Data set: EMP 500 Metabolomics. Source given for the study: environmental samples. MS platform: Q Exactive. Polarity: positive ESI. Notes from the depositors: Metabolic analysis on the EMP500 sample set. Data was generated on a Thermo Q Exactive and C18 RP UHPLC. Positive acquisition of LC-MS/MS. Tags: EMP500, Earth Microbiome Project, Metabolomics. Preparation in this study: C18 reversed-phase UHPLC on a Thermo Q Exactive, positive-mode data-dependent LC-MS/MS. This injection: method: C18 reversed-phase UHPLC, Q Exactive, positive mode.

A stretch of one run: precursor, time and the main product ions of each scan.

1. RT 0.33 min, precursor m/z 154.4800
- dominant (> 25 %): 74.9312 76.9282 133.9681 100.0244 121.9851 131.0202
- intermediate (5–25 %): 139.9956 115.9575 151.9786 135.9651 130.0167 102.0220 117.9544 107.0008 118.0349 103.0251 56.9653 131.9968 84.9597 150.0068 136.0010 150.0177 132.0061 120.0327
- minor (≤ 5 %): 88.9903 132.0216 117.9905 148.0273

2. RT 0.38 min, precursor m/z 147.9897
- dominant (> 25 %): 88.9527
- intermediate (5–25 %): 106.9632 84.9598 74.9312 124.9738 130.0167 72.0811
- minor (≤ 5 %): 102.9702 129.0203 93.0114 76.9281

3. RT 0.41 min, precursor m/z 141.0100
- dominant (> 25 %): 117.9904 136.0011 58.9538
- intermediate (5–25 %): 100.0243 99.9798 118.9913 137.0020
- minor (≤ 5 %): 118.0348 82.9450

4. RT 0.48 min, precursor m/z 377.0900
- dominant (> 25 %): 271.0435 201.0197 289.0539 183.0091
- intermediate (5–25 %): 272.0452 290.0557 202.0210 184.0107
- minor (≤ 5 %): 164.9971 80.9480

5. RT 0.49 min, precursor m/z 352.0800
- dominant (> 25 %): 80.9480 232.8783 107.0525
- intermediate (5–25 %): 240.9099 250.8883 230.8810 346.8087 222.8998 82.9451 84.9598 214.8680 234.8744 328.8342 246.0338 252.8856 248.8918 216.9006 271.0437 289.0544 214.9041 242.9069 264.0429 212.8710 196.8571 224.8964
- minor (≤ 5 %): 238.8629 152.1103 328.7973

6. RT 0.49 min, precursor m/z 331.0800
- dominant (> 25 %): 201.0198 271.0436 289.0541 80.9480 183.0092 207.0649
- intermediate (5–25 %): 230.8812 82.9450 272.0450 290.0559 202.0210 243.0414 273.0404 203.0167 225.0307 225.0753 291.0509 232.8782 248.8921 185.0063 250.8884 84.9597 212.8704 184.0105 214.9034
- minor (≤ 5 %): 129.0347 206.0693 208.0666

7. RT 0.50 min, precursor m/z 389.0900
- dominant (> 25 %): 283.0434 301.0539 201.0198 101.0420 183.0092 271.0437 213.0198 289.0540
- intermediate (5–25 %): 195.0092 284.0451 302.0555 230.8813 360.7888 80.9480 202.0212 272.0452
- minor (≤ 5 %): 232.8783 265.0773 290.0552 184.0107 214.0213 248.8914 212.8704

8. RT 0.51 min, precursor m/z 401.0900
- dominant (> 25 %): 283.0435 301.0539 101.0420 213.0199 313.0538 295.0433 195.0092
- intermediate (5–25 %): 201.0197 183.0092 80.9480 302.0556 284.0453 314.0556 296.0450
- minor (≤ 5 %): 214.0216 277.0768

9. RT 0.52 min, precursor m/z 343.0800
- dominant (> 25 %): 301.0540 283.0435 213.0198 101.0420 80.9480 201.0199 195.0093
- intermediate (5–25 %): 219.0652 302.0556 284.0453 255.0415 207.0650 183.0089 285.0402 303.0515 232.8779 240.9104 237.0307 230.8816 214.0210 225.0310 82.9453 243.0413 222.9000 248.8925 242.9072 237.0755 250.8892

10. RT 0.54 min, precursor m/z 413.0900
- dominant (> 25 %): 313.0537 295.0432 213.0198
- intermediate (5–25 %): 101.0420 195.0091 314.0555 296.0449

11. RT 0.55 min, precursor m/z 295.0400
- dominant (> 25 %): 213.0199 101.0420 295.0433 195.0093
- intermediate (5–25 %): 80.9480 214.0213 230.8816 248.8916
- minor (≤ 5 %): 84.9598 58.9955 218.0706 196.0115 82.9450 212.8701 254.0464 67.0545 236.0365

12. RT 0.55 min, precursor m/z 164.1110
- dominant (> 25 %): 119.0526 164.1072
- intermediate (5–25 %): 122.8739 100.0244
- minor (≤ 5 %): 74.9311 148.0871 118.0351 84.9599 62.9903 107.0605 146.0966

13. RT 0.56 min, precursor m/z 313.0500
- dominant (> 25 %): 80.9480 313.0538 295.0433 213.0198 82.9451 101.0420 195.0092
- intermediate (5–25 %): 296.0443 230.8808 266.8276 272.8254
- minor (≤ 5 %): 290.8364 214.0212 248.8916 230.9937 212.9837 222.8499

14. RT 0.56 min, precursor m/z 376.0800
- dominant (> 25 %): 119.0526 80.9480 258.0329
- intermediate (5–25 %): 313.0537 276.0436 240.9102 164.1106 295.0435 352.8071 222.8995 232.8780 213.0199 370.8177 242.9070 230.8815 82.9450 224.8966
- minor (≤ 5 %): 250.8887 196.9376 101.0420 234.8759 259.0347 216.9009 195.0098 315.0521

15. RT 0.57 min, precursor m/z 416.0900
- dominant (> 25 %): 315.0509 297.0403 215.0168 316.0531 298.0421 101.0420
- intermediate (5–25 %): 197.0062 317.0486 299.0373 216.0186 313.0538 213.0198 295.0432 314.0557
- minor (≤ 5 %): 198.0077 80.9480 296.0452 217.0139 195.0091 214.0212

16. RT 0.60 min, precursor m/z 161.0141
- dominant (> 25 %): 119.9877 137.9982 84.9598 119.0526
- intermediate (5–25 %): 102.9703 118.9914 137.0022 143.9969 60.9509 69.0702 78.9240 101.0420 120.9808 101.9770 56.9652 62.9903 125.9864
- minor (≤ 5 %): 97.9914 143.0038 118.0288 120.8781 77.0058 64.0163 117.9904 106.0191 161.0144 115.0242 120.0562

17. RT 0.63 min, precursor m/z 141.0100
- dominant (> 25 %): 117.9905 136.0011 58.9538
- intermediate (5–25 %): 100.0243 118.9913 137.0020 99.9799 118.0349 80.9481
- minor (≤ 5 %): 82.9451

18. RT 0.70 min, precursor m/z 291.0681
- dominant (> 25 %): 245.0367 257.0367 227.0262 56.9653 239.0261 268.0520
- intermediate (5–25 %): 250.0423 80.9480 280.0525 84.9599 262.0425 258.0401 264.0760 82.9450 263.0459 240.0297 275.0471 74.9757 266.9743
- minor (≤ 5 %): 163.0643 128.1435 284.9845 83.0856 102.9702 175.0639

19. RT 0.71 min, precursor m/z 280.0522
- dominant (> 25 %): 257.0366 239.0261 280.0522 262.0418
- intermediate (5–25 %): 56.9653 84.9597 232.8788 234.8760 275.0475
- minor (≤ 5 %): 252.8863 216.9009 250.8900 175.0646 258.0398

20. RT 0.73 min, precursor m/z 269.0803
- dominant (> 25 %): 264.0750 100.0244 246.0646 209.0221
- intermediate (5–25 %): 240.8603 118.0350 222.8500 175.0816 245.0365 80.9480 82.9451 205.0377 82.0139 157.0714 204.8394 186.8278 258.8706 265.0766 74.9311 84.9598 222.8858
- minor (≤ 5 %): 83.0857 227.0270 247.0665 204.8751 223.0485 76.9283 246.9004

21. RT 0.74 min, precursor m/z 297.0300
- dominant (> 25 %): 257.0366 239.0258 256.0523
- intermediate (5–25 %): 232.9279 84.9599 232.8795 280.0526 80.9480 262.0415 278.9741 238.0425 250.8892 250.9382 82.9452 56.9653 275.0470 245.0361
- minor (≤ 5 %): 214.8686

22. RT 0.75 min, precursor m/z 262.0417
- dominant (> 25 %): 257.0366 244.1332 239.0261 226.1230 216.9010 56.9653
- intermediate (5–25 %): 166.9688 84.9598 238.9362 234.9117 198.1279 184.9794 216.1386 262.0421 214.9042 256.9470 215.9042 175.0642
- minor (≤ 5 %): 148.9581 258.0395 74.9756 232.9151

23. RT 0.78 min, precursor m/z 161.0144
- dominant (> 25 %): 119.9877 137.9983 84.9598
- intermediate (5–25 %): 102.9703 118.9914 69.0702 137.0023 79.0215 60.9510 143.9970 78.9240 77.0058 101.9770 120.9808 113.9636
- minor (≤ 5 %): 120.8782 121.0681 143.0035 64.0161 74.9311 120.9885 125.9860 136.0012 56.9653 138.9996

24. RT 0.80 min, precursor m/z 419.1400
- dominant (> 25 %): 215.0356 299.0749 317.0859 197.0249
- intermediate (5–25 %): 172.9886 80.9480 216.0375 318.0881
- minor (≤ 5 %): 300.0774 154.9779 198.0260

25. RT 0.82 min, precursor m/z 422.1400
- dominant (> 25 %): 217.0327 319.0829 301.0717 199.0220 80.9481 320.0843 302.0733
- intermediate (5–25 %): 218.0344 215.0355 74.0966 216.0373 303.0692 82.9450 174.9860 219.0293 321.0796 200.0235 197.0258 299.0748 317.0860 201.0190
- minor (≤ 5 %): 300.0769 318.0896

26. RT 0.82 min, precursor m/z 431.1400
- dominant (> 25 %): 329.0858 311.0751 215.0356 227.0357 317.0859 299.0748 197.0249 115.0577 209.0250
- intermediate (5–25 %): 80.9481 330.0864 312.0762 216.0377 318.0892 172.9889 228.0370 82.9449
- minor (≤ 5 %): 300.0759 154.9779 198.0265

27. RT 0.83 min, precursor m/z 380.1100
- dominant (> 25 %): 80.9480 121.0683 82.9451
- intermediate (5–25 %): 260.0485 230.8811 79.0214 240.9101 248.8916 278.0582 334.8331 317.0848 215.0355 166.1257 356.9873 222.8496 217.0316
- minor (≤ 5 %): 186.8290 280.8067 96.9217 340.8963 317.9446 127.1122

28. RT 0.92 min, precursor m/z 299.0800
- dominant (> 25 %): 215.0355 197.0249 261.1180
- intermediate (5–25 %): 221.0807 263.1165 299.0756 262.1201 257.0581 239.0912 217.0924 288.9895 172.9889 84.9599 80.9481 239.0474 187.0271 216.0384 270.9800 205.0383 258.0598 191.0767 112.9852 82.9451
- minor (≤ 5 %): 240.0483 222.0829 147.0506 218.0939 220.0854

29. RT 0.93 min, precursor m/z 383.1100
- dominant (> 25 %): 121.0682 360.7893 80.9481 230.8815 232.8783 82.9450 240.9096
- intermediate (5–25 %): 342.7781 250.8890 222.8995 96.9216 336.8279 341.0848 248.8913 214.8681 301.0706 262.0447 336.7804 212.8703 319.0842 280.0565 196.8571 222.8474 358.7919 122.0716 242.9084 166.1250 171.0861

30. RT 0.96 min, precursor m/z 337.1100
- dominant (> 25 %): 261.1004 159.0504 243.0897
- intermediate (5–25 %): 217.0476 80.9480 235.0592 219.0547 199.0818 262.1036 205.0387 82.9453 240.9115 141.0402 242.9085 84.9601 177.0169

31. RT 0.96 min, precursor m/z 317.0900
- dominant (> 25 %): 215.0356 80.9481 197.0247 299.0748 317.0868 82.9451
- intermediate (5–25 %): 240.9093 230.8815 84.9597 222.8998 248.8911 216.0370
- minor (≤ 5 %): 300.0781 157.0175 288.9942 242.9092 175.0273 198.0263 276.9465

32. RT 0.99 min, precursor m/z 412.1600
- dominant (> 25 %): 310.1086 215.0355 292.0992 299.0748 317.0859 197.0249 274.1319 208.0587
- intermediate (5–25 %): 292.1434 311.1098 80.9479 190.0484 216.0369 293.0995 74.0967 318.0875 300.0762
- minor (≤ 5 %): 275.1348 115.0581 198.0274 72.0813 329.0867

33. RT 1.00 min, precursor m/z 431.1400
- dominant (> 25 %): 329.0858 215.0356 311.0744 115.0577 227.0355 80.9481 197.0251 299.0754 317.0862
- intermediate (5–25 %): 209.0254 82.9451 74.0967 312.0774 216.0367
- minor (≤ 5 %): 330.0876 81.0702 408.7249 390.7104 233.0113 318.0898 223.0313 72.0809

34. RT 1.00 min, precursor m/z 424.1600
- dominant (> 25 %): 115.0577 329.0858 322.1086 311.0749 310.1085 227.0355 304.0982 208.0587 292.0983 215.0354
- intermediate (5–25 %): 274.1319 209.0250 197.0248 286.1320 80.9480 292.1426 304.1421 330.0866 190.0481 323.1112 311.1092 312.0762
- minor (≤ 5 %): 82.9450 81.0700 293.1023 228.0376 305.1003

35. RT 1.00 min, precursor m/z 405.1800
- dominant (> 25 %): 310.1084 292.0980 303.1315 208.0587 274.1320
- intermediate (5–25 %): 285.1211 292.1421 190.0479 215.0353 285.1657 267.1551 311.1102 197.0248 293.1000 80.9480 304.1348
- minor (≤ 5 %): 209.0604 133.0681 230.8821 322.1095 275.1331 358.7910

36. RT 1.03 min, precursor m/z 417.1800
- dominant (> 25 %): 322.1087 304.0977 115.0577 303.1315
- intermediate (5–25 %): 286.1318 304.1400 208.0587 285.1210 227.0354 323.1106 285.1656 267.1551 305.0995 209.0248
- minor (≤ 5 %): 190.0480

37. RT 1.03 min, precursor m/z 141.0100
- dominant (> 25 %): 117.9905 136.0011 58.9538
- intermediate (5–25 %): 100.0243 95.0856 99.9799 118.9913 137.0021
- minor (≤ 5 %): 99.0805 123.0805 113.9638 118.0349

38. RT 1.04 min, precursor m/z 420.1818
- dominant (> 25 %): 324.1060 306.0950 115.0577 325.1081 305.1278
- intermediate (5–25 %): 307.0968 306.1336 210.0558 286.1313 229.0324 326.1042 80.9480 288.1279 304.1412 287.1194 285.1658 308.0936 267.1558 211.0220 116.0613
- minor (≤ 5 %): 117.0534 192.0450 286.1671 323.1098 230.0343 225.0027 269.1525 82.9450

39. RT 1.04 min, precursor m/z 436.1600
- dominant (> 25 %): 115.0577 322.1087 341.0859 323.0753 304.0978 227.0355
- intermediate (5–25 %): 286.1318 209.0249 304.1416 323.1110 208.0587 305.1020 342.0881 324.0768
- minor (≤ 5 %): 81.0701

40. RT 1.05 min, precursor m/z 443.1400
- dominant (> 25 %): 115.0577 227.0356 329.0861 311.0747 341.0861 323.0750 209.0251
- intermediate (5–25 %): 215.0352 80.9480 342.0889 228.0373 312.0775 330.0859 81.0701 197.0248 82.9451
- minor (≤ 5 %): 324.0770 235.0313 305.1082 347.0781

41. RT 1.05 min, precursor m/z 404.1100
- dominant (> 25 %): 133.0682 80.9481
- intermediate (5–25 %): 358.7920 272.0486 115.0578 82.9449 290.0591 341.0862 230.8809 323.0743 212.8706 340.7810 178.1257 310.1075 248.8918 243.0129
- minor (≤ 5 %): 208.0587 292.0981

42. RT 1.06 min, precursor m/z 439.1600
- dominant (> 25 %): 115.0577 324.1063 343.0833 325.0721 306.0949 229.0327 325.1087
- intermediate (5–25 %): 344.0853 326.0738 307.0971 211.0220 286.1319 116.0613 117.0534 288.1292 304.1425 230.0340 345.0804 287.1340 210.0557 327.0695 322.1086 81.0700 326.1055 323.1111
- minor (≤ 5 %): 305.1443 306.1396 212.0240

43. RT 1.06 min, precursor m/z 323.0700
- dominant (> 25 %): 115.0577 227.0356
- intermediate (5–25 %): 80.9480 209.0249 81.0700 82.9450
- minor (≤ 5 %): 228.0370 230.8814 305.1061 286.1327 116.0613 304.0985

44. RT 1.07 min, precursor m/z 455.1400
- dominant (> 25 %): 115.0577 341.0860 323.0749 227.0355
- intermediate (5–25 %): 209.0248 342.0880 324.0768
- minor (≤ 5 %): 81.0700 305.1083 228.0370

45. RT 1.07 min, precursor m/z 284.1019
- dominant (> 25 %): 115.0577 227.0775 207.0364 81.0701
- intermediate (5–25 %): 218.0722 189.0257 170.0524 225.0470 116.0614 74.9312
- minor (≤ 5 %): 208.0403 228.0765 61.0111 58.9955 238.8625 73.0110 256.8335 155.0498 220.8529 56.9652

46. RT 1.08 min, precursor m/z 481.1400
- dominant (> 25 %): 235.0313 349.0819 115.0577
- intermediate (5–25 %): 217.0207 253.0418
- minor (≤ 5 %): 80.9480 350.0897 236.0339 84.9596

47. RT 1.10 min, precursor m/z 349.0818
- dominant (> 25 %): 235.0313 115.0577
- intermediate (5–25 %): 217.0206 230.8814 232.8781 253.0420 84.9598 80.9481 344.8117 250.8887 248.8911 212.8703 349.0817 214.8674
- minor (≤ 5 %): 236.0346 82.9450

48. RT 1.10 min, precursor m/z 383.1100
- dominant (> 25 %): 115.0577 341.0860 323.0750 227.0356
- intermediate (5–25 %): 233.0806 269.0571 209.0248 342.0881 324.0772 251.0468 251.0904 343.0832 325.0718 81.0701 228.0370
- minor (≤ 5 %): 116.0611 305.1086 229.0322 80.9480 360.7891

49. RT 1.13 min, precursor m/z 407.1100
- dominant (> 25 %): 133.0682 360.7891
- intermediate (5–25 %): 80.9481 274.0450 230.8818 82.9451 232.8787 115.0577 292.0569 342.7786 134.0715 343.0840 178.1264 135.0639 214.8684 325.0728 378.8005

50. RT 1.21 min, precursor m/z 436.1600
- dominant (> 25 %): 322.1092 341.0862 80.9481 323.0756 74.0968 227.0360 304.0981 286.1322
- intermediate (5–25 %): 115.0577 82.9451 304.1414 209.0243 323.1107 324.0769
- minor (≤ 5 %): 342.0883 96.9220 406.3926 390.7113 284.2886

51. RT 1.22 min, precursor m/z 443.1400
- dominant (> 25 %): 341.0862 329.0863 227.0358 323.0751 311.0754 115.0577 209.0250
- intermediate (5–25 %): 215.0359 342.0877 330.0876 324.0773 80.9481 312.0762 228.0373 197.0247
- minor (≤ 5 %): 82.9452 81.0702
